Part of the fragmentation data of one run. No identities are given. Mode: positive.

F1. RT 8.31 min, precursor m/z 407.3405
96.086/2.6
97.071/2.8
123.069/3.0
137.152/2.8
147.119/2.9
184.072/24.3
184.107/2.7
231.209/3.1
235.122/2.7
264.266/13.6
266.803/2.7
275.157/2.8
405.398/3.5
407.341/100.0

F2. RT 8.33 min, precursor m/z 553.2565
153.041/8.5
252.079/7.9
270.272/10.4
272.299/8.1
286.306/19.2
287.308/7.6
299.051/7.9
321.201/7.9
385.334/7.6
390.250/7.7
409.363/13.5
427.862/7.6
551.411/8.8
553.254/100.0

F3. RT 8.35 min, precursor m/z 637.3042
165.160/11.5
184.076/31.2
264.277/14.0
282.274/10.6
331.225/16.0
393.088/27.1
449.153/13.5
497.398/13.5
525.177/44.8
581.241/100.0
582.250/44.6
583.241/12.5
634.465/15.0
637.312/31.5

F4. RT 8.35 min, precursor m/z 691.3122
120.084/5.8
133.088/6.2
184.072/100.0
185.074/5.7
225.113/6.9
277.113/5.2
421.422/5.3
428.816/5.6
442.320/5.7
550.520/11.7
551.520/8.4
552.530/25.9
553.535/6.2
691.315/25.1

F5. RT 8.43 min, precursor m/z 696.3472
165.140/7.8
184.070/31.3
337.276/7.4
364.261/7.0
459.517/7.7
478.333/6.8
513.342/7.8
552.525/25.2
581.241/29.8
582.248/27.7
637.305/32.1
638.309/9.5
659.287/100.0
694.620/7.4

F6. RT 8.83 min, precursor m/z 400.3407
109.102/100.0
110.105/12.5
118.092/12.3
127.114/24.0
137.131/14.2
155.188/13.9
184.074/35.3
250.258/13.0
264.268/23.3
265.273/18.8
335.297/12.0
337.314/18.0
359.304/12.5
378.798/16.3

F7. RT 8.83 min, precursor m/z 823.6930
146.986/5.5
164.938/6.2
184.073/100.0
185.075/21.1
186.075/13.2
308.098/6.0
420.345/5.8
423.344/22.3
424.348/12.2
494.565/6.5
540.597/5.5
612.595/5.6
638.573/6.5
819.697/5.7

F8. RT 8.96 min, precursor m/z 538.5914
185.085/5.1
256.259/5.5
258.277/10.2
270.313/4.7
282.311/10.3
282.831/5.0
283.315/5.8
335.319/4.9
397.369/6.3
421.226/5.1
438.341/6.0
536.414/5.1
536.608/12.0
538.590/100.0

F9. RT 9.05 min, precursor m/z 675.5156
149.020/20.7
169.053/12.9
184.072/40.7
236.254/13.3
255.260/16.2
264.267/12.1
277.222/12.5
321.236/17.7
335.337/12.9
365.145/15.6
377.268/15.4
395.226/14.2
535.502/13.8
675.519/100.0

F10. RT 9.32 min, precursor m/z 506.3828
151.117/26.0
210.162/22.6
240.249/25.4
242.289/27.5
254.247/100.0
255.249/45.6
256.259/36.4
270.311/32.7
282.315/58.1
361.200/29.7
445.370/24.5
447.376/30.0
463.340/29.3
506.383/45.3

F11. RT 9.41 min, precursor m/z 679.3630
149.021/63.8
271.205/27.0
286.312/32.8
335.175/38.2
509.189/64.0
510.189/28.6
565.250/37.5
566.258/25.0
621.308/29.7
622.312/24.6
643.292/84.6
675.512/26.3
676.523/100.0
677.527/59.1

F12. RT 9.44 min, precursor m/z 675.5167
113.132/6.4
149.024/14.7
161.098/6.9
165.111/10.8
167.033/12.1
184.077/8.5
236.242/6.1
267.056/7.1
281.098/6.1
286.311/12.0
321.237/9.2
344.300/6.6
355.294/6.0
675.514/100.0

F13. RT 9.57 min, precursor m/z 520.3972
123.083/3.0
163.115/3.2
165.045/3.0
254.246/100.0
255.248/15.1
267.155/10.6
281.168/3.1
322.199/4.0
370.708/3.4
389.355/3.3
473.380/3.2
520.399/34.0

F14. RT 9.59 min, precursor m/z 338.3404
95.086/42.9
97.105/62.7
100.077/48.6
107.083/56.5
109.103/42.4
111.080/54.2
116.107/62.2
125.095/57.1
128.104/100.0
135.116/46.9
284.293/95.5
296.149/58.7
298.318/40.1
338.344/67.8

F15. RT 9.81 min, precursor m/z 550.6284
155.048/11.5
254.284/11.8
268.259/11.6
282.276/49.9
282.315/14.4
283.280/14.0
283.317/13.5
482.520/12.7
492.553/13.1
506.573/11.5
508.539/15.9
509.548/18.6
548.435/25.8
550.629/100.0

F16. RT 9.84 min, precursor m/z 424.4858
105.067/13.8
154.123/14.4
155.139/12.4
165.134/13.0
177.084/14.0
184.070/19.2
200.123/17.0
242.284/12.4
257.096/12.2
264.263/13.2
418.045/13.2
422.308/15.6
422.378/19.4
424.483/100.0

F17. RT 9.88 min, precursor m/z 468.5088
119.043/14.6
203.029/20.2
242.254/19.5
254.284/31.0
267.235/16.4
277.179/16.0
296.332/19.3
322.346/18.8
326.299/17.5
354.369/22.8
425.217/14.9
466.483/21.3
466.522/19.7
468.513/100.0

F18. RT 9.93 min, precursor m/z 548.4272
267.154/23.0
268.299/30.8
281.185/16.0
282.277/100.0
282.313/18.5
283.280/36.1
363.169/15.0
464.525/16.3
492.547/43.9
508.538/40.3
532.539/18.0
545.384/16.8
546.590/23.8
548.426/94.2

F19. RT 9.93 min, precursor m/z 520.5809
235.150/10.2
254.288/15.4
268.300/23.5
270.279/9.8
281.268/9.7
282.313/17.0
284.260/11.4
291.074/9.8
304.240/11.9
478.554/10.3
480.396/10.2
518.428/13.2
518.554/15.2
520.580/100.0

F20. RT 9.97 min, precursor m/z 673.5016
119.084/16.0
149.026/18.2
164.095/14.4
165.112/16.8
166.097/27.0
167.025/13.7
167.046/13.0
372.364/13.9
546.377/13.2
550.641/12.3
670.613/56.5
671.493/14.4
671.615/46.1
673.501/100.0

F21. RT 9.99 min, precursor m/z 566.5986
155.008/53.1
254.283/64.6
268.300/44.5
283.319/45.0
286.307/59.8
394.402/55.0
414.345/44.0
425.401/100.0
451.341/51.2
550.547/45.9
564.404/79.9
564.513/46.9
564.607/64.6
564.648/46.4

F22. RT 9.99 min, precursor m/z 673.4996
121.067/15.3
165.112/25.6
166.096/36.2
167.096/13.5
198.031/15.1
204.079/12.7
313.271/18.3
469.268/12.5
539.600/22.5
573.427/13.3
670.616/45.1
671.482/15.9
671.620/37.4
673.501/100.0

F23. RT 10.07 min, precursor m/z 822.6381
103.124/7.0
136.943/7.1
155.186/6.9
184.073/100.0
185.076/14.5
286.311/9.1
313.180/7.9
482.533/10.6
511.556/6.5
760.528/7.6
761.553/6.6
762.547/6.6
818.677/10.0
822.640/37.8

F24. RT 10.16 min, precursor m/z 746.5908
184.072/100.0
185.074/17.4
237.150/13.4
239.122/16.7
403.213/13.0
418.053/14.0
482.526/14.9
603.538/18.2
604.540/21.3
605.548/48.9
606.562/16.7
607.563/16.5
683.492/13.2
744.538/14.9

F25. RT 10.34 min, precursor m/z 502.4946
86.101/38.9
135.120/43.7
173.078/39.6
181.079/38.2
184.074/44.4
212.097/38.9
255.251/40.9
264.231/41.6
360.948/40.9
428.363/38.9
441.284/45.8
492.752/47.9
500.417/61.8
500.515/100.0

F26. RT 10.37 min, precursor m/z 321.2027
95.107/89.1
131.089/60.9
135.114/82.6
143.075/62.0
152.108/62.0
173.128/62.0
184.002/71.7
212.111/76.1
213.091/64.1
213.112/67.4
235.128/60.9
276.124/63.0
319.167/100.0
319.294/64.1

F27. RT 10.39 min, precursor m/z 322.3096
97.057/12.9
137.080/10.6
137.129/13.3
160.075/11.6
161.080/10.6
170.089/13.5
183.116/16.4
217.003/11.0
223.084/12.3
258.082/11.6
263.091/10.2
266.245/10.8
267.131/11.0
322.309/100.0

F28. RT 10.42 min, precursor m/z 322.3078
110.097/7.6
117.021/7.3
123.113/8.1
137.138/9.9
158.071/8.1
159.063/7.3
200.092/7.8
239.106/8.4
242.058/7.4
250.119/7.6
276.098/9.3
282.310/8.1
320.243/7.3
322.307/100.0

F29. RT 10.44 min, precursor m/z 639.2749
125.089/16.4
132.099/19.3
189.166/25.1
213.161/27.3
215.142/28.4
243.173/21.5
271.201/17.4
279.112/58.0
287.311/19.5
335.177/100.0
336.178/35.0
508.545/69.6
509.541/39.5
639.277/54.2

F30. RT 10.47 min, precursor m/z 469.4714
134.112/11.2
153.135/10.9
226.250/10.3
240.266/10.6
244.262/100.0
245.267/17.3
254.280/10.7
258.276/11.1
282.315/10.6
286.306/8.9
433.402/10.2
450.483/10.3
466.540/21.0
467.535/20.5

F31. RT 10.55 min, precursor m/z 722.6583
132.109/15.0
160.800/17.0
184.073/100.0
361.276/17.0
362.279/16.2
364.266/23.2
542.487/20.7
578.522/27.1
605.564/16.0
655.497/21.1
666.480/36.9
719.630/16.2
719.818/23.2
722.661/99.6

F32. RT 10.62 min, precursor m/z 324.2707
95.087/7.2
99.011/7.5
109.101/12.5
112.019/7.4
132.989/7.6
159.088/9.7
211.071/9.0
222.087/8.5
240.092/6.7
241.137/6.7
284.297/7.6
286.318/8.6
322.311/10.5
324.271/100.0

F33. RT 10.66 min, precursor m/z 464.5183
103.122/14.7
108.079/14.2
114.866/13.0
116.052/15.0
149.076/13.2
184.104/13.2
243.284/13.7
263.134/15.2
275.213/21.8
394.412/15.4
421.246/13.5
425.369/14.0
450.516/14.0
464.520/100.0

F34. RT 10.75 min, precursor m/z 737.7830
164.006/31.7
184.071/82.5
260.162/13.0
480.512/100.0
481.515/35.6
481.769/9.4
482.531/9.8
597.476/17.2
598.484/9.5
599.496/11.9
616.309/9.9
654.346/10.3
697.494/17.3
719.652/9.6

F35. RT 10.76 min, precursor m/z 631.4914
124.085/16.1
148.084/14.0
150.104/17.6
151.102/15.3
232.919/12.4
264.266/11.6
319.227/14.7
321.240/14.7
339.290/13.2
616.570/11.7
629.367/30.4
629.465/22.0
629.536/17.6
631.490/100.0

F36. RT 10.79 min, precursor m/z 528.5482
124.086/11.4
227.254/10.8
239.254/9.7
254.283/19.7
258.286/11.7
282.311/9.7
283.317/17.6
405.984/10.6
481.521/20.6
524.609/18.6
525.602/100.0
526.567/22.2
526.606/20.4
528.545/83.8

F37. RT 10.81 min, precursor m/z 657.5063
176.080/12.9
178.141/14.7
235.143/15.6
240.234/12.5
252.293/12.5
264.267/13.9
271.110/12.7
308.328/11.7
319.226/13.7
358.366/14.3
399.347/12.9
523.593/12.7
655.496/16.2
657.513/100.0

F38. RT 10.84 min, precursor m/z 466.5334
125.020/16.6
179.105/16.8
180.072/16.8
240.266/24.6
244.263/24.1
254.283/42.7
255.247/16.3
265.149/21.1
287.173/32.4
409.199/16.1
450.499/24.9
451.503/24.4
464.517/84.9
466.529/100.0

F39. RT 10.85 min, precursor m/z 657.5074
124.092/16.4
182.129/12.1
183.183/14.8
187.088/16.6
286.301/16.4
288.316/12.3
289.225/15.2
305.281/13.1
365.308/12.3
510.559/14.5
639.607/12.5
655.484/15.2
655.498/13.5
657.504/100.0

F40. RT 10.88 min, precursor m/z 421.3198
100.076/11.6
123.085/12.3
169.074/13.2
207.103/14.3
221.060/12.7
224.098/13.8
225.092/12.7
230.143/14.3
238.247/15.4
242.250/12.3
317.148/12.3
348.336/13.6
348.362/12.1
421.321/100.0

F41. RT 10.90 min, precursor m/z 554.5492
252.268/19.5
253.270/15.8
254.282/37.7
264.267/100.0
265.271/23.9
268.299/26.9
270.275/40.4
282.277/15.7
282.313/26.2
311.292/80.0
492.546/27.4
493.550/18.8
551.628/33.0
554.550/63.4

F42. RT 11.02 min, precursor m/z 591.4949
137.136/7.5
236.239/12.5
252.267/15.7
264.268/100.0
265.268/10.1
282.276/11.1
292.303/14.8
310.306/17.1
324.336/7.7
529.463/6.8
531.471/8.4
533.473/11.4
589.487/8.5
591.488/22.3

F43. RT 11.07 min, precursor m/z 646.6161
115.091/8.9
149.018/10.9
252.270/10.4
252.303/7.5
262.251/37.6
263.248/11.6
264.267/100.0
265.268/17.4
280.261/10.6
282.276/21.0
315.190/8.8
505.391/8.2
522.602/9.5
644.602/22.5

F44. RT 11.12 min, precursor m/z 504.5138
135.113/11.2
137.131/13.0
163.107/10.8
180.123/10.8
227.251/11.2
266.284/12.7
280.305/16.6
352.407/10.5
457.357/11.0
457.427/12.5
477.520/13.0
501.516/16.5
502.521/19.2
504.515/100.0

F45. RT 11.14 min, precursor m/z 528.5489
130.159/6.5
256.293/9.7
270.304/6.8
272.294/9.0
283.319/8.2
287.329/5.7
485.425/9.0
494.556/7.3
507.567/9.9
524.605/9.1
525.605/100.0
526.526/6.2
526.607/32.0
528.549/48.5

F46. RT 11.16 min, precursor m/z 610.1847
149.043/18.8
221.084/32.2
239.093/25.0
281.049/16.4
282.058/11.8
282.314/34.9
284.321/13.3
285.007/17.2
299.061/31.0
355.070/100.0
356.070/29.2
357.065/15.8
400.990/12.3
415.042/15.9

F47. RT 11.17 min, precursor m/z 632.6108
110.068/28.0
268.302/33.2
286.311/63.0
296.157/28.4
298.024/31.7
349.346/39.8
500.427/40.7
510.558/55.9
522.231/39.8
591.301/31.7
630.474/43.1
630.510/32.2
630.595/45.0
632.610/100.0

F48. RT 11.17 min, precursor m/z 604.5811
269.246/15.6
282.314/24.4
288.307/14.8
308.332/14.4
316.147/14.1
317.210/15.6
326.298/15.8
326.345/14.4
340.355/15.3
507.405/16.0
547.362/16.0
602.493/14.4
602.529/19.6
604.585/100.0

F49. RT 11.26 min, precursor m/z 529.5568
118.088/24.4
121.100/24.8
130.094/23.5
169.084/29.1
219.093/28.3
239.089/26.5
258.280/35.2
270.308/23.9
286.310/27.8
315.207/29.1
513.522/29.1
526.600/87.0
527.607/38.7
529.552/100.0

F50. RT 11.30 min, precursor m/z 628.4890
139.150/7.3
193.188/6.3
212.204/6.7
264.264/11.5
288.318/6.5
337.258/6.6
515.583/6.7
522.600/11.1
560.502/100.0
561.454/10.6
561.508/53.9
562.510/8.8
572.181/9.1
626.648/22.6

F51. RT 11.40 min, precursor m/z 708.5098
127.124/9.0
184.073/9.0
551.326/59.1
552.331/10.2
607.390/100.0
608.395/45.8
609.391/14.7
639.498/22.0
663.454/92.0
664.461/50.3
665.453/32.5
687.477/24.3
705.566/12.3
705.631/12.4

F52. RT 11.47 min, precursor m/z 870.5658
150.065/14.9
165.112/9.2
204.115/4.8
205.109/10.3
206.108/6.2
206.125/4.2
207.089/4.2
207.123/100.0
208.112/14.4
208.151/5.2
209.104/38.5
210.103/5.6
211.095/3.9
213.121/4.5

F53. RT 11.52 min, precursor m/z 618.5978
124.087/24.7
125.093/13.7
191.126/19.9
262.257/16.3
336.321/14.8
337.094/13.7
494.869/14.8
509.539/13.3
522.602/13.3
559.500/30.4
560.498/13.5
615.605/15.0
616.573/18.0
618.595/100.0

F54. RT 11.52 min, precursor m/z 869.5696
149.069/9.2
150.074/17.5
203.128/15.5
203.157/9.5
204.118/14.3
205.064/10.3
205.111/12.3
205.143/12.0
206.127/14.6
207.084/16.0
207.123/100.0
208.112/37.4
208.890/9.6
209.105/34.5

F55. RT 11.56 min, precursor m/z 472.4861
116.074/16.9
132.108/11.9
221.984/9.9
245.267/9.2
258.280/11.4
274.297/9.0
298.313/17.6
340.321/15.4
341.318/14.7
469.543/39.2
470.384/19.9
470.468/9.8
470.541/18.6
472.485/100.0

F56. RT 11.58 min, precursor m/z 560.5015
107.970/6.4
123.120/4.0
197.056/4.1
249.114/3.9
257.151/3.9
262.254/3.8
284.284/4.0
515.443/3.9
544.577/4.5
553.856/4.1
557.506/6.2
557.584/8.0
558.556/41.4
560.499/100.0

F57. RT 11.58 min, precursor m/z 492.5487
207.138/10.7
226.222/9.2
242.247/15.3
242.284/23.4
268.310/11.4
270.285/11.1
270.314/17.2
284.294/11.0
399.315/9.9
476.517/10.2
478.531/12.2
490.452/10.8
490.509/17.8
492.548/100.0

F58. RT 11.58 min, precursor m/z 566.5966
254.283/18.2
264.268/22.3
268.301/22.6
282.278/18.8
282.315/100.0
283.316/18.8
284.295/16.8
300.283/27.9
510.486/19.8
510.557/21.1
520.582/45.1
521.583/31.6
548.572/21.2
564.647/29.8

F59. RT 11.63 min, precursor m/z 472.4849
116.073/9.7
117.071/7.9
125.064/6.0
132.111/6.5
280.300/8.5
298.308/9.0
340.321/10.2
346.243/6.7
358.330/14.0
469.306/7.3
469.540/42.2
470.378/23.1
470.548/14.9
472.487/100.0

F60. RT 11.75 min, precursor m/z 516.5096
124.088/9.8
125.093/6.6
137.098/8.0
239.097/8.4
254.244/21.6
264.237/7.0
282.275/9.3
284.319/9.3
287.318/7.3
469.357/7.8
513.530/12.4
513.567/19.2
514.089/7.6
514.532/100.0

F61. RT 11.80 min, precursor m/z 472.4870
116.071/2.4
132.106/2.0
195.176/2.0
243.129/2.0
267.297/2.2
340.329/2.7
367.146/2.4
376.221/2.2
469.339/2.2
469.547/12.2
470.322/2.3
470.376/4.4
470.553/3.2
472.488/100.0

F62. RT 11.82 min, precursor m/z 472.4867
109.103/2.2
131.116/2.1
215.183/2.5
246.264/2.0
286.298/2.0
300.307/2.0
307.132/2.8
366.221/2.1
415.278/2.0
429.326/2.4
469.544/9.7
470.390/3.9
470.543/4.6
472.488/100.0

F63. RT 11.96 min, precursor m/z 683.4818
221.081/41.9
239.093/31.3
240.103/28.4
341.012/36.6
355.069/41.2
359.026/56.2
360.021/24.6
373.087/24.1
429.089/59.8
430.101/24.3
615.493/100.0
616.498/34.2
617.492/27.7
619.529/44.3

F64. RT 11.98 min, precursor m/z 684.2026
149.044/22.0
221.084/24.7
225.043/26.7
239.096/27.8
240.092/24.9
341.015/38.5
355.071/55.5
359.032/48.3
429.088/40.3
430.092/25.1
431.085/25.1
432.093/27.7
615.498/100.0
616.493/50.4

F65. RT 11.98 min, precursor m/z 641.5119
115.069/11.4
132.106/12.8
149.078/12.2
264.268/12.6
268.856/13.3
341.299/13.3
360.367/12.0
384.265/15.1
428.248/14.3
536.574/13.0
572.532/11.4
574.529/17.2
575.525/12.6
641.509/100.0

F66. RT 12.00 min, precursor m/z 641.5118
132.102/12.9
161.133/13.2
184.212/12.3
254.299/12.7
264.265/19.0
279.109/12.1
286.307/16.9
510.559/19.9
511.568/12.5
525.584/13.0
574.515/20.6
595.530/13.0
639.608/15.7
641.517/100.0

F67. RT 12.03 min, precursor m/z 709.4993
99.041/14.0
112.090/14.4
118.083/23.5
172.080/11.8
173.075/13.0
184.071/13.4
249.051/12.2
357.358/12.8
451.232/11.8
510.542/14.2
641.510/100.0
642.515/36.1
643.511/20.6
707.121/13.2

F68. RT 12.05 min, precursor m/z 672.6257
111.097/17.7
137.104/13.3
138.104/21.2
139.103/19.3
184.072/14.9
249.130/15.1
264.268/13.6
295.148/12.7
353.199/12.5
536.593/16.2
605.554/13.1
616.509/13.6
669.625/14.2
672.627/100.0

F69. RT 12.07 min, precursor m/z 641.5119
121.104/6.9
125.135/6.8
148.087/7.6
252.267/13.7
256.275/6.6
264.265/14.4
265.276/6.6
286.309/8.3
480.557/6.2
503.497/8.3
510.561/16.9
583.563/6.3
585.487/6.8
641.512/100.0

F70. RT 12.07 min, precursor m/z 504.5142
109.098/12.5
161.027/10.3
240.265/10.3
240.289/10.1
241.265/11.6
256.265/10.4
268.301/18.5
281.258/10.1
282.276/9.9
322.156/10.3
439.165/11.5
459.381/12.3
501.504/10.6
504.512/100.0

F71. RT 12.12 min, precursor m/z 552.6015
226.253/17.7
254.284/64.8
266.284/16.5
268.298/20.3
270.314/33.3
282.284/19.5
282.313/100.0
283.316/16.4
464.513/20.4
492.548/47.3
510.560/19.5
520.582/28.4
550.633/59.2
552.605/28.4

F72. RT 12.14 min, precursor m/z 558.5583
181.087/6.4
191.132/7.0
225.221/7.0
243.290/6.4
277.182/7.1
299.202/6.5
422.406/6.9
515.443/10.4
516.506/8.1
517.532/6.5
555.571/6.5
556.533/7.1
556.578/9.1
558.559/100.0

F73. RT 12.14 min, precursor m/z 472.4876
99.098/6.4
167.105/8.6
172.114/6.2
192.131/7.1
228.121/7.2
255.283/6.1
272.289/5.7
278.249/5.7
337.130/5.5
352.385/5.9
356.303/7.8
469.532/6.5
470.331/7.5
472.487/100.0

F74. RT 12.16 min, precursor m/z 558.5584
95.085/8.6
124.088/8.3
193.157/9.1
237.260/9.3
254.291/9.6
255.146/9.5
286.314/12.4
511.411/8.5
516.502/20.9
537.740/8.8
555.236/9.1
556.550/20.9
556.625/9.6
558.558/100.0

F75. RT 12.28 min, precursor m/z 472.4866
107.053/10.9
115.086/9.2
162.091/9.1
199.145/9.8
232.113/8.3
236.083/9.4
242.083/7.3
317.212/7.9
374.326/8.1
402.336/7.6
468.544/8.6
470.319/8.1
470.540/8.3
472.484/100.0

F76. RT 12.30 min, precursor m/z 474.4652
97.102/11.3
124.092/12.2
139.101/12.6
161.131/12.0
169.058/10.4
215.224/10.6
229.158/10.4
246.898/13.5
322.131/10.1
407.248/9.7
431.309/11.3
471.354/11.5
471.445/14.5
472.490/100.0

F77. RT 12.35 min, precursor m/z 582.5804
240.272/22.7
254.284/55.5
268.298/23.8
282.313/44.7
283.315/28.3
298.310/58.7
311.288/58.5
452.483/25.3
492.546/28.7
521.574/33.5
524.608/22.5
579.655/21.2
580.596/26.1
582.583/100.0

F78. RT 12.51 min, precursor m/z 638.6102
95.093/7.0
213.181/7.2
252.267/12.5
253.267/8.1
264.267/100.0
265.270/16.0
282.278/8.3
282.310/10.9
327.232/7.9
341.296/7.2
377.205/7.2
510.557/9.0
536.574/8.4
618.628/7.3

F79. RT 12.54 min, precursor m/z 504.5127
111.111/4.9
111.141/4.8
122.970/4.8
256.259/10.6
273.080/6.1
321.204/5.3
331.196/5.6
347.294/7.2
391.271/4.9
471.418/4.9
488.454/4.7
501.518/7.5
502.498/5.7
504.513/100.0

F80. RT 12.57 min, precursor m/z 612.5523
135.002/13.4
137.138/14.1
142.070/17.0
256.268/16.2
268.295/20.4
275.150/14.3
282.311/30.7
302.146/13.9
313.340/15.5
389.304/18.1
492.547/21.4
536.546/15.8
609.526/16.2
612.551/100.0

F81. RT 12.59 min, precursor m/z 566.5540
236.238/5.0
252.268/11.5
254.279/5.5
264.267/100.0
265.271/29.0
282.278/23.1
282.313/29.6
283.284/4.8
283.316/5.6
284.295/4.9
510.561/5.2
520.580/19.6
521.584/9.7
548.577/6.7

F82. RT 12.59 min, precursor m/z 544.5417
115.094/12.7
123.120/12.3
125.129/14.2
264.267/23.8
310.296/12.7
313.248/12.5
399.148/15.0
487.506/13.1
501.395/12.9
541.554/60.6
542.327/11.9
542.471/18.5
542.560/100.0
544.542/31.0

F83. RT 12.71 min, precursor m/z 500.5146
137.136/10.0
151.075/10.8
255.127/8.7
255.286/11.2
271.324/9.4
282.306/14.1
297.104/9.8
360.306/8.8
456.394/9.5
480.532/8.5
497.572/100.0
498.498/9.5
498.572/32.7
500.517/63.6

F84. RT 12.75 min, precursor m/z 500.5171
165.109/7.4
251.135/7.3
254.284/10.9
255.290/10.4
258.276/14.2
268.292/11.7
269.300/8.2
281.308/8.1
315.186/9.0
333.294/11.0
497.572/100.0
498.558/29.8
498.579/34.2
500.518/77.4

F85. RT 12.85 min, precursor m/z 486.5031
170.158/10.1
226.249/14.6
227.254/15.8
255.287/24.8
257.307/9.6
258.281/15.4
259.283/30.7
277.268/10.1
282.272/10.9
319.208/9.6
465.526/33.7
483.532/100.0
484.532/76.4
486.502/74.9

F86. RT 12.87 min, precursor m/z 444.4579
105.067/8.2
124.088/16.5
187.031/13.0
245.095/9.6
271.110/9.3
281.107/10.9
347.113/8.9
387.357/10.4
397.327/11.5
399.295/10.8
400.289/10.6
401.256/9.5
401.339/8.5
444.456/100.0

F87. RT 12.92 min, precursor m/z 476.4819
97.082/12.7
124.086/22.9
125.129/13.8
137.103/13.6
207.192/15.9
213.144/12.9
302.294/15.2
429.372/12.9
432.256/13.1
438.336/15.0
449.490/12.7
459.347/13.8
474.363/16.8
476.481/100.0

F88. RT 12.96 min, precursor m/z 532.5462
96.092/12.2
163.001/16.1
166.081/14.1
167.182/12.6
179.127/12.0
217.192/12.9
284.293/12.2
295.230/14.1
310.121/14.1
488.516/14.9
495.833/12.0
516.549/17.1
530.529/26.5
532.546/100.0

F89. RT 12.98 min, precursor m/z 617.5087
158.960/9.5
163.143/9.3
181.189/9.8
209.117/10.0
255.152/9.5
264.267/13.7
286.308/14.5
323.312/16.8
334.263/10.4
388.116/9.2
394.364/9.3
494.561/12.6
614.556/11.8
617.507/100.0

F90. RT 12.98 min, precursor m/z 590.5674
100.075/14.5
124.087/15.2
298.308/16.6
307.312/17.8
309.300/16.1
325.317/17.8
335.180/14.5
352.362/14.2
481.472/14.5
494.575/20.2
502.232/15.9
533.258/17.8
588.544/16.9
590.567/100.0

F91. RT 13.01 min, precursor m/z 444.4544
94.074/5.5
115.075/6.6
144.089/6.4
154.105/4.9
165.123/6.4
166.109/5.7
203.069/7.0
261.105/6.0
323.148/5.7
327.346/5.7
401.336/5.1
441.312/5.7
442.369/9.1
444.454/100.0

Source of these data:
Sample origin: Homo sapiens
Mass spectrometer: maXis
Sample: material: cystic fibrosis sputum; clinical group: cystic fibrosis; treatment: culture in medium at set pH; dose: pH 8.5
Project: WinCF pH Experiment Dec 2015
Tags: Cystic Fibrosis
